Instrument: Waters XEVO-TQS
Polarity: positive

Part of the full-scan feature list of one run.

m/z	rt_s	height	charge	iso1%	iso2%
228.830	581	2.1e6	-	-	-
129.686	581	1.9e6	-	-	-
176.218	581	1.9e6	-	-	-
129.878	581	1.8e6	-	-	-
279.330	581	1.7e6	-	-	-
200.924	581	1.6e6	-	-	-
217.245	581	1.6e6	-	-	-
159.833	581	1.6e6	-	-	-
206.877	582	2.6e6	-	-	-
218.333	582	2.3e6	-	-	-
98.324	582	2.3e6	-	-	-
191.451	582	2.2e6	-	-	-
194.972	582	1.9e6	-	-	-
216.605	583	2.9e6	-	-	-
226.718	583	2.0e6	-	-	-
131.735	584	2.4e6	-	-	-
143.127	584	1.8e6	-	-	-
217.821	584	1.7e6	-	-	-
300.644	584	1.6e6	-	-	-
142.487	585	1.8e6	-	-	-
137.687	586	2.8e6	-	-	-
173.594	586	2.6e6	-	-	-
110.997	586	2.1e6	-	-	-
226.846	587	2.3e6	-	-	-
257.121	587	2.3e6	-	-	-
119.382	587	1.7e6	-	-	-
195.036	589	2.0e6	-	-	-
161.945	589	1.7e6	-	-	-
138.455	590	2.1e6	-	-	-
164.249	590	2.0e6	-	-	-
162.201	590	2.0e6	-	-	-
180.378	591	2.5e6	-	-	-
228.958	591	1.8e6	-	-	-
159.833	591	1.8e6	-	-	-
124.822	591	1.8e6	-	-	-
179.098	591	1.6e6	-	-	-
147.800	592	2.7e6	-	-	-
288.931	592	1.8e6	-	-	-
120.534	592	1.6e6	-	-	-
178.074	593	3.4e6	-	-	-
176.282	593	1.7e6	-	-	-
228.894	593	1.6e6	-	-	-
181.211	594	1.9e6	-	-	-
189.659	594	1.9e6	-	-	-
131.799	594	1.8e6	-	-	-
161.753	594	1.7e6	-	-	-
161.497	595	1.9e6	-	-	-
288.867	595	1.5e6	-	-	-
159.769	596	1.8e6	-	-	-
